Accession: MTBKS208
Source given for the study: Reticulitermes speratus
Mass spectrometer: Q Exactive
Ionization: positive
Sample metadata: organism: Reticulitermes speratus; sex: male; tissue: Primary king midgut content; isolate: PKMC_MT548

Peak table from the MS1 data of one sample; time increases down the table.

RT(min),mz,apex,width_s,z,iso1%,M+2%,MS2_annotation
2.61,397.3060,1.8e5,10,1,26,-,
2.61,302.2331,1.5e5,28,-,-,-,
2.61,304.2629,9.8e4,28,-,-,-,
2.64,287.2216,6.8e6,71,1,18,2,2;2;4-Trimethyl-1;3-pentadienol diisobutyrate; C16H30O4 [M+H]+
2.64,304.2300,1.6e5,50,-,-,-,
2.64,367.2956,1.3e5,19,1,27,-,
2.68,304.2482,2.4e7,71,1,18,2,
2.68,237.1849,5.2e5,18,1,16,-,
2.68,320.2430,3.0e5,115,1,20,-,C16H34NO5+
2.68,537.1664,2.4e5,41,-,-,-,
2.68,234.1336,1.5e5,179,1,14,-,C10H20NO5+
2.68,253.1798,1.4e5,67,-,-,-,C15H25O3+
2.68,223.0965,1.2e5,36,-,-,-,
2.68,242.0348,1.1e5,587,-,-,-,
2.68,263.2004,1.1e5,9,-,-,-,
2.73,277.1773,1.5e5,16,-,-,-,
2.73,328.9150,1.1e5,14,-,-,-,
2.77,538.1630,1.4e5,47,1,41,15,
2.80,393.2860,4.5e6,10,1,23,3,
2.80,376.2593,1.5e6,10,1,23,4,
2.80,436.3171,2.2e5,7,1,36,-,
2.80,309.2034,2.0e5,57,-,-,-,
2.80,401.2620,1.0e5,45,-,-,-,
2.87,304.2133,2.6e5,463,1,23,-,
2.87,612.1824,1.2e5,102,-,-,-,
2.89,224.1282,1.7e5,396,1,20,-,
2.96,328.9150,1.8e5,9,-,-,-,
2.96,240.1958,1.2e5,10,-,-,-,
2.99,327.0082,2.2e5,20,-,-,-,
3.03,381.3112,5.0e5,12,1,30,-,
3.07,573.9004,2.9e5,16,-,-,-,
3.07,545.8691,2.8e5,10,-,-,-,
3.07,513.8431,2.4e5,8,-,-,-,
3.07,555.8541,2.1e5,8,-,-,-,
3.24,258.2064,7.1e5,9,1,14,-,C14H28NO3+
3.24,272.2220,6.7e5,11,1,17,-,C15H30NO3+
3.24,254.2115,5.3e5,11,1,16,-,
3.24,226.1802,1.2e5,11,-,-,-,
3.24,280.1883,1.1e5,9,-,-,-,
3.43,381.3111,5.4e5,13,1,21,-,
3.55,318.3001,4.7e5,10,1,21,-,
3.55,425.3374,1.6e5,16,1,27,-,C24H45N2O4+
3.55,332.9591,1.1e5,170,-,-,-,
3.62,274.2740,2.5e6,11,1,18,-,
3.84,228.1958,4.5e5,10,1,13,-,C13H26NO2+
3.84,296.2196,1.0e5,10,-,-,-,
3.91,395.3268,1.1e5,19,1,37,-,
3.94,230.2479,1.7e5,13,1,20,-,
4.12,290.2689,1.1e5,10,-,-,-,
4.40,439.3531,4.2e5,11,1,29,-,C25H47N2O4+
4.48,387.1930,1.6e5,9,1,20,-,
4.61,343.2954,2.9e5,11,1,19,-,C19H39N2O3+
4.61,328.9151,1.7e5,8,-,-,-,
4.64,526.4218,1.8e5,11,1,30,-,
4.74,425.3738,1.2e5,8,1,26,-,
4.82,382.2952,1.3e5,11,1,25,-,
4.94,328.9151,1.5e5,14,-,-,-,
4.94,330.9155,1.0e5,16,-,-,-,
5.01,409.3426,2.1e5,15,1,29,-,
5.16,327.0779,9.3e4,12,1,18,-,
5.19,439.3532,9.1e4,11,1,40,-,
5.31,304.2990,5.1e5,12,1,23,-,
5.45,453.3688,1.3e6,10,1,28,4,
5.45,317.2110,1.2e5,10,-,-,-,
5.51,360.9904,1.9e5,16,-,-,-,
5.51,328.9151,1.9e5,8,-,-,-,
5.51,312.9428,1.2e5,14,-,-,-,
5.55,289.9900,1.7e5,161,-,-,-,
5.55,247.9432,1.4e5,192,-,-,-,
5.55,355.8765,9.4e4,9,-,-,-,
5.82,540.4375,5.0e5,10,1,27,6,
6.06,311.1262,1.4e5,12,-,-,-,
6.06,457.2413,1.4e5,11,-,-,-,
6.06,444.1614,1.1e5,8,-,-,-,
6.06,430.0959,9.8e4,8,-,-,-,
6.06,481.2156,9.7e4,11,-,-,-,
6.06,423.3581,9.4e4,14,-,-,-,
6.09,403.1349,1.4e5,8,-,-,-,
6.09,328.9151,1.4e5,21,-,-,-,
6.09,327.1002,9.8e4,11,-,-,-,
6.30,408.3109,7.5e5,9,1,29,4,
6.47,423.3582,5.2e5,18,1,29,4,
6.60,453.3688,3.5e5,10,1,31,-,
6.96,270.3154,2.1e5,12,1,17,-,
6.96,315.1954,2.0e5,10,1,20,-,
7.05,301.2163,4.5e5,11,1,22,-,
7.12,289.2162,1.2e5,12,1,17,-,
7.24,296.2584,1.5e5,10,1,19,-,C18H34NO2+
7.24,273.2211,1.2e5,10,1,15,-,
7.56,279.1591,6.3e5,15,1,20,-,C16H23O4+
7.59,410.3265,4.0e6,11,1,27,4,C24H44NO4+
7.59,357.2788,1.3e6,11,1,26,4,
7.59,523.3214,3.8e5,11,1,26,-,
7.59,785.5929,3.2e5,8,1,54,-,
7.59,491.2773,1.7e5,11,1,23,-,
7.59,561.2125,1.4e5,11,-,-,-,
7.59,807.5754,1.3e5,8,-,-,-,
7.59,547.2956,1.3e5,11,-,-,-,
7.59,531.2732,1.2e5,8,1,37,-,
7.59,375.2892,1.2e5,11,1,33,-,
7.59,328.9150,1.1e5,15,-,-,-,
7.59,483.2697,1.0e5,11,1,27,-,
7.59,545.2400,1.0e5,11,-,-,-,
7.59,529.2720,9.4e4,9,-,-,-,
7.63,415.2819,1.8e5,11,1,22,-,
7.71,280.2635,1.6e5,11,1,18,-,
7.87,437.3739,2.7e6,10,1,29,4,
7.87,459.3558,2.2e5,10,1,27,-,
7.91,296.2584,3.4e5,21,1,19,-,C18H34NO2+
7.93,546.3749,1.1e5,14,2,38,-,
8.05,539.3668,1.9e5,10,2,54,-,
8.12,517.3536,2.8e5,10,2,53,-,
8.15,495.3404,5.3e5,10,2,63,-,
8.15,766.4958,1.4e5,11,1,44,-,
8.15,972.6481,1.1e5,10,1,41,-,
8.18,722.4692,1.7e5,12,1,37,-,C36H68NO13+
8.21,473.3273,1.0e6,10,2,48,-,
8.21,928.6217,3.1e5,12,1,47,-,
8.21,371.3268,1.7e5,12,1,23,-,
8.24,678.4429,2.0e5,12,1,44,-,C34H64NO12+
8.28,451.3141,1.4e6,10,2,53,-,
8.28,884.5951,7.8e5,10,1,48,15,
8.28,634.4165,2.9e5,13,1,32,-,C32H60NO11+
8.31,840.5687,2.7e6,11,1,43,14,
8.31,429.3010,1.6e6,11,2,45,-,
8.35,590.3902,3.0e5,11,1,32,-,
8.39,796.5425,6.6e6,10,1,46,12,C40H78NO14+
8.39,546.3638,2.7e5,12,1,36,-,C28H52NO9+
8.39,336.0081,1.0e5,236,-,-,-,
8.39,407.2877,9.5e4,8,-,-,-,
8.45,752.5162,1.0e7,11,1,39,11,
8.45,502.3375,2.2e5,13,1,40,-,
8.45,437.3736,9.8e4,9,-,-,-,
8.47,452.2029,2.1e5,1653,-,-,-,C21H30N3O8+
8.49,708.4899,1.4e7,11,1,43,10,
8.49,458.3110,2.3e5,11,-,-,-,C24H44NO7+
8.57,664.4637,2.1e7,11,1,39,9,C34H66NO11+
8.57,414.2850,2.0e5,10,-,-,-,
8.60,296.2584,1.7e5,11,-,-,-,
8.64,620.4373,2.5e7,11,1,38,8,C32H62NO10+
8.64,467.3014,4.9e5,781,1,18,-,
8.64,489.3146,3.8e5,504,-,-,-,
8.64,423.2751,1.5e5,96,-,-,-,
8.71,576.4110,2.7e7,10,1,33,7,
8.71,511.3279,2.6e5,59,-,-,-,
8.71,608.3857,1.0e5,1366,-,-,-,
8.74,576.4584,1.7e5,8,-,-,-,
8.74,279.0934,1.0e5,935,-,-,-,
8.74,234.9565,9.6e4,367,-,-,-,
8.74,559.3838,9.3e4,8,-,-,-,
8.80,532.3848,2.6e7,11,1,31,6,
8.80,445.2883,3.7e5,118,2,47,-,
8.80,237.0913,2.0e5,1232,-,-,-,
8.80,515.3565,1.5e5,11,-,-,-,
8.83,332.3310,2.0e5,11,-,-,-,
8.83,251.1433,1.3e5,1017,1,22,-,
8.87,488.3585,2.1e7,10,1,28,5,
8.87,471.3311,2.1e5,11,-,-,-,
8.87,796.5425,1.1e5,11,1,51,-,
8.93,444.3321,1.5e7,10,1,26,4,
8.93,427.3051,4.8e5,10,1,26,-,
8.93,752.5160,1.8e5,14,1,53,-,
8.96,247.2267,9.4e5,10,1,16,-,
8.96,308.2794,9.0e5,10,1,16,-,C16H38NO4+
8.96,291.2529,6.4e5,10,1,22,-,
8.96,264.2532,5.2e5,10,1,18,-,C14H34NO3+
8.96,312.2532,3.0e5,10,1,16,-,
8.99,400.3057,7.0e6,10,1,24,3,
8.99,356.2795,1.6e6,10,1,24,4,
8.99,383.2791,6.4e5,10,1,28,-,
8.99,708.4898,2.4e5,14,1,47,-,
9.06,664.4636,3.3e5,14,1,38,-,
9.16,620.4372,3.4e5,14,1,38,9,C32H62NO10+
9.22,576.4110,3.8e5,14,1,33,7,
9.30,736.4847,1.0e5,10,1,31,-,
9.33,532.3848,3.9e5,12,1,34,8,
9.39,488.3584,3.3e5,13,1,31,6,
9.39,692.4584,1.4e5,11,1,35,-,
9.49,444.3321,2.2e5,17,1,29,-,
9.49,648.4322,1.7e5,10,1,39,-,C33H62NO11+
9.52,400.3057,1.3e5,12,1,25,-,
9.58,258.2427,1.6e5,12,1,13,-,
9.60,604.4060,2.7e5,10,1,33,-,
9.75,560.3796,3.7e5,10,1,30,-,
9.88,516.3534,4.2e5,10,1,30,6,
9.88,372.3472,2.7e5,8,1,22,-,C22H46NO3+
10.04,472.3271,4.4e5,10,1,35,-,
10.04,403.2327,2.0e5,10,1,23,-,
10.14,524.3615,1.5e5,19,2,72,-,
10.24,502.3483,3.1e5,16,2,61,-,
10.27,428.3008,3.9e5,10,1,27,-,
10.27,298.2740,1.7e5,10,1,16,-,C18H36NO2+
10.27,280.2634,1.6e5,12,1,25,-,
10.31,480.3351,5.9e5,14,2,47,-,
10.34,942.6375,1.8e5,18,1,52,17,
10.34,297.2423,1.0e5,12,-,-,-,
10.41,458.3220,8.7e5,16,2,46,-,
10.41,898.6111,4.9e5,16,1,46,16,
10.41,736.4851,1.6e5,16,1,31,-,
10.47,854.5843,1.3e6,17,1,53,14,
10.47,436.3087,9.0e5,17,2,54,-,
10.47,692.4583,1.8e5,18,1,49,-,
10.54,810.5583,3.5e6,19,1,46,14,C41H80NO14+
10.54,384.2743,1.9e5,11,1,24,-,
10.58,648.4319,1.9e5,21,1,43,-,
10.65,766.5319,6.4e6,16,1,43,12,
10.65,668.0747,9.6e4,8,-,-,-,
10.68,326.3781,4.5e5,10,1,23,-,
10.68,560.3797,2.4e5,19,1,33,-,
10.68,604.4060,2.4e5,21,1,35,-,
10.78,722.5056,8.1e6,18,1,43,11,
10.82,516.3534,2.4e5,20,1,29,-,
10.85,678.4792,1.2e7,16,1,39,9,
10.85,438.3579,1.1e5,12,-,-,-,
10.88,472.3270,2.4e5,18,1,28,-,
10.88,301.2162,2.2e5,12,1,32,-,
10.88,297.2424,2.1e5,20,1,26,-,
10.88,317.1496,1.3e5,1513,-,-,-,C17H21N2O4+
10.88,279.2318,1.1e5,14,-,-,-,
10.88,295.0036,9.5e4,1057,-,-,-,
10.92,372.3473,5.2e5,10,1,24,-,C22H46NO3+
10.92,428.3007,1.8e5,22,1,32,-,
10.92,354.3365,1.1e5,8,-,-,-,
10.92,394.3291,1.1e5,10,-,-,-,
10.92,634.5078,1.0e5,12,-,-,-,
10.92,401.2620,9.2e4,49,-,-,-,
10.95,634.4530,1.6e7,16,1,37,8,Nonoxynol-9; C33H60O10 [M+NH4]+
10.95,340.3937,3.6e5,11,1,18,-,
11.02,590.4759,1.1e5,14,-,-,-,
11.06,590.4267,1.6e7,18,1,34,7,
11.06,511.8296,1.1e5,98,2,42,-,
11.09,373.2849,4.3e5,12,1,22,-,
11.12,489.8163,2.1e5,131,-,-,-,
11.15,546.4005,1.5e7,17,1,32,6,
11.22,533.3408,1.0e5,67,-,-,-,
11.22,546.4443,1.0e5,15,-,-,-,
11.25,223.1485,1.5e5,1187,-,-,-,
11.28,502.3742,1.3e7,17,1,30,6,
11.28,485.3464,1.9e5,15,1,24,-,
11.28,424.3419,1.2e5,9,-,-,-,
11.28,259.0788,9.7e4,559,-,-,-,
11.37,272.2584,1.0e5,12,-,-,-,
11.41,458.3478,9.6e6,19,1,29,5,
11.41,441.3210,2.6e5,19,1,27,-,
11.47,297.2422,1.0e5,13,1,21,-,
11.50,414.3214,4.6e6,19,1,26,4,
11.50,397.2948,4.0e5,19,1,30,-,
11.59,370.2952,1.2e6,17,1,23,3,C21H40NO4+
11.59,326.2689,1.5e5,17,1,20,-,
11.63,283.2056,1.2e5,11,1,22,-,C20H27O+
11.75,824.5739,9.3e4,22,-,-,-,
11.78,662.4478,1.3e5,17,1,44,-,
11.84,780.5475,1.6e5,22,1,42,-,
11.95,402.3578,3.3e5,11,1,26,-,
11.95,618.4215,1.7e5,16,1,34,-,
12.06,278.2478,5.3e5,10,1,18,-,
12.06,372.3473,1.0e5,10,1,21,-,
12.08,692.4948,3.6e5,20,1,39,14,C36H70NO11+
12.08,736.5213,2.4e5,22,1,39,12,
12.11,574.3952,2.5e5,18,1,25,-,
12.21,648.4686,3.9e5,23,1,41,-,C34H66NO10+
12.31,301.2163,1.2e6,11,1,20,2,C20H29O2+
12.31,530.3691,2.5e5,19,1,37,5,
12.31,318.2427,1.7e5,11,1,26,-,C20H32NO2+
12.35,604.4424,4.8e5,19,1,35,7,C32H62NO9+
12.42,732.5474,1.3e5,11,1,47,-,
12.47,560.4160,4.5e5,21,-,-,-,C30H58NO8+
12.49,486.3428,2.4e5,19,1,33,-,
12.49,278.2478,2.0e5,10,1,20,-,
12.55,688.5210,1.5e5,9,1,29,-,
12.59,561.4194,1.4e5,21,1,23,-,
12.62,516.3898,3.9e5,23,1,30,-,C28H54NO7+
12.62,496.3401,2.6e5,13,1,26,-,C24H51NO7P+
12.65,644.4950,1.8e5,10,1,41,8,
12.75,472.3634,2.9e5,22,1,32,5,C26H50NO6+
12.77,442.3164,2.4e5,18,1,29,-,
12.77,600.4686,2.0e5,11,1,33,-,Polidocanol; C30H62O10 [M+NH4]+
12.87,428.3371,1.9e5,23,1,32,-,C24H46NO5+
12.94,556.4422,2.8e5,9,1,34,-,
13.05,336.3260,1.9e5,10,1,29,-,
13.07,512.4160,3.0e5,9,1,31,-,
13.20,468.3896,2.9e5,10,1,32,-,
13.20,398.2901,1.6e5,17,1,31,-,C22H40NO5+
13.33,384.3472,1.1e5,10,1,23,-,
13.36,424.3633,3.5e5,10,1,24,-,
13.48,380.3370,1.9e5,11,1,23,-,
13.48,336.3260,1.6e5,11,1,27,-,
13.65,496.3400,2.0e6,15,1,26,5,LPC 16:0; C24H50NO7P [M+H]+
13.65,336.3108,1.3e5,12,1,21,-,
13.65,522.3559,1.2e5,16,1,33,-,C26H53NO7P+
13.65,518.3220,9.5e4,15,1,28,-,
13.80,275.2580,1.3e5,10,1,21,-,
13.80,292.2845,1.2e5,12,1,15,-,
13.83,315.2316,1.1e5,11,1,21,-,
14.11,336.3260,1.2e6,9,1,21,3,C22H41NO [M+H]+
14.11,376.3186,1.9e5,11,1,28,-,
14.11,570.4578,9.1e4,34,1,37,-,
14.11,306.3001,9.1e4,41,1,18,-,
14.27,374.2690,1.3e5,10,1,22,-,
14.47,482.4054,1.1e5,32,1,34,-,
14.47,336.3261,9.6e4,10,1,23,-,
14.50,269.2263,1.2e5,9,1,30,-,
14.56,352.3210,2.9e6,13,1,22,4,
14.56,522.3558,4.7e5,15,1,31,3,LPC 18:1; C26H52NO7P [M+H]+
14.56,374.3029,3.0e5,13,1,24,-,
14.56,390.2768,1.6e5,13,-,-,-,C22H41KNO2+
14.56,335.2946,9.6e4,9,1,27,-,
14.56,526.4318,9.5e4,39,1,28,-,C27H60NO8+
14.59,397.3789,1.1e5,11,1,28,-,
14.66,438.3790,9.8e4,33,1,35,-,
14.81,280.2634,1.8e6,10,1,20,2,
14.81,263.2369,1.7e5,10,1,20,-,C18H31O+
14.98,312.3624,1.3e5,19,1,25,-,
15.01,352.3210,6.1e5,9,1,23,-,
15.56,280.2634,1.3e5,11,1,27,-,
15.62,360.3108,3.4e5,12,1,23,-,
15.69,482.3608,2.4e5,18,1,29,-,C24H53NO6P+
15.69,360.9903,2.1e5,12,-,-,-,
15.69,328.9151,1.6e5,8,1,12,35,
15.89,285.2212,2.1e5,11,1,20,-,
16.12,666.4347,1.5e5,17,1,39,-,
16.17,430.3892,2.6e5,10,1,28,-,
16.25,300.2898,3.9e5,10,1,23,-,NAE 16:0; C18H37NO2 [M+H]+
16.30,400.3785,1.4e5,12,1,30,-,
16.46,390.3133,3.0e5,28,1,23,29,
16.50,354.3366,1.1e5,9,1,29,-,C22H44NO2+
16.56,654.3325,9.5e5,10,1,42,9,
16.56,637.3050,2.0e5,10,1,32,-,
16.56,675.2613,9.4e4,10,1,29,-,
16.78,354.3365,1.4e5,10,1,28,-,C22H44NO2+
16.92,256.2634,1.8e5,10,1,18,-,
17.03,314.3052,1.1e5,11,1,21,-,
17.08,628.4998,9.6e4,10,1,36,-,
17.13,435.3945,1.4e5,9,1,28,-,
17.33,460.3998,1.1e5,9,1,28,-,
17.35,354.3365,2.0e5,9,1,24,-,C22H44NO2+
17.48,540.4473,9.4e4,10,1,32,-,
17.69,354.3366,1.6e6,10,1,28,3,C22H44NO2+
17.69,336.3261,6.9e5,10,1,24,3,
17.69,376.3186,2.7e5,10,1,32,-,
17.69,496.4211,9.9e4,10,1,26,-,
17.91,452.3947,1.2e5,10,1,32,-,
17.94,282.2791,3.9e6,10,1,18,2,
17.94,563.5513,1.5e5,8,1,40,-,
18.08,524.3714,6.0e5,15,1,28,5,LPC 18:0; C26H54NO7P [M+H]+
18.22,360.9903,1.9e5,11,1,15,-,
18.22,328.9150,1.3e5,8,1,13,45,
18.69,282.2790,9.6e4,21,1,24,-,C18H36NO+
18.76,287.2366,1.2e5,11,-,-,-,
18.97,476.3584,1.6e5,11,1,28,-,
19.11,308.2945,1.6e5,11,1,20,-,
19.63,431.3844,2.3e5,11,1,34,-,
19.67,228.1959,1.1e6,11,1,18,-,
19.67,424.2824,5.8e5,11,1,23,7,
19.67,408.3084,4.3e5,11,1,28,-,
19.67,244.1908,1.3e5,11,-,-,-,C13H26NO3+
19.67,226.1801,9.7e4,11,-,-,-,
20.02,338.3417,2.0e5,53,-,-,-,
20.07,385.3507,1.0e5,44,-,-,-,
20.19,388.3420,1.8e5,11,1,25,-,C22H46NO4+
20.21,384.3472,3.1e5,65,-,-,-,C23H46NO3+
20.38,325.2920,1.0e5,151,-,-,-,
20.50,504.3898,1.5e5,10,1,28,-,C27H54NO7+
20.66,334.3104,1.4e5,11,1,23,-,
20.76,431.3843,3.2e5,10,1,26,-,
20.79,228.1958,1.1e6,11,1,18,-,
20.79,424.2824,6.2e5,11,1,24,6,
20.79,244.1907,4.8e5,11,1,11,-,C13H26NO3+
20.79,408.3084,4.5e5,11,1,16,-,
20.79,271.2266,1.2e5,11,-,-,-,C16H31O3+
20.79,226.1802,1.1e5,11,-,-,-,
20.86,328.3209,2.1e5,12,1,20,-,
21.04,518.4058,1.0e5,11,1,31,-,
21.26,628.1952,1.2e5,13,1,52,37,
21.41,518.4055,3.2e5,10,1,28,-,
21.41,523.3607,1.3e5,10,-,-,-,
21.41,452.2695,9.3e4,13,-,-,-,
21.44,471.3007,3.7e5,13,1,26,-,
21.44,447.3262,2.4e5,11,1,21,-,
21.44,490.3321,2.4e5,13,1,27,-,
21.53,284.2948,3.9e5,16,1,22,-,
21.53,573.9003,1.9e5,9,-,-,-,
21.71,417.3364,1.7e5,11,1,29,-,
21.71,399.3258,1.5e5,11,1,32,-,
22.08,310.3103,1.6e6,12,1,24,2,
22.15,456.2897,1.0e5,14,1,31,-,
22.33,902.3962,7.1e6,9,1,56,17,
22.33,907.3509,1.1e6,10,1,62,21,
22.36,885.3677,2.1e6,10,1,54,17,
22.36,923.3251,1.7e6,9,1,55,21,
22.36,930.4269,4.5e5,9,1,56,17,
22.36,902.8972,9.6e4,5,-,-,-,
22.52,573.9001,1.3e5,7,-,-,-,
22.68,401.3413,5.2e5,12,1,28,-,C27H45O2+
22.68,265.1953,1.2e5,2514,-,-,-,
22.78,436.3421,7.3e5,12,1,28,-,
22.81,391.2843,1.5e7,14,1,28,4,
22.81,429.2402,2.5e6,14,1,26,7,
22.81,413.2661,2.4e6,12,1,25,4,
22.81,454.2929,1.8e5,11,1,38,-,
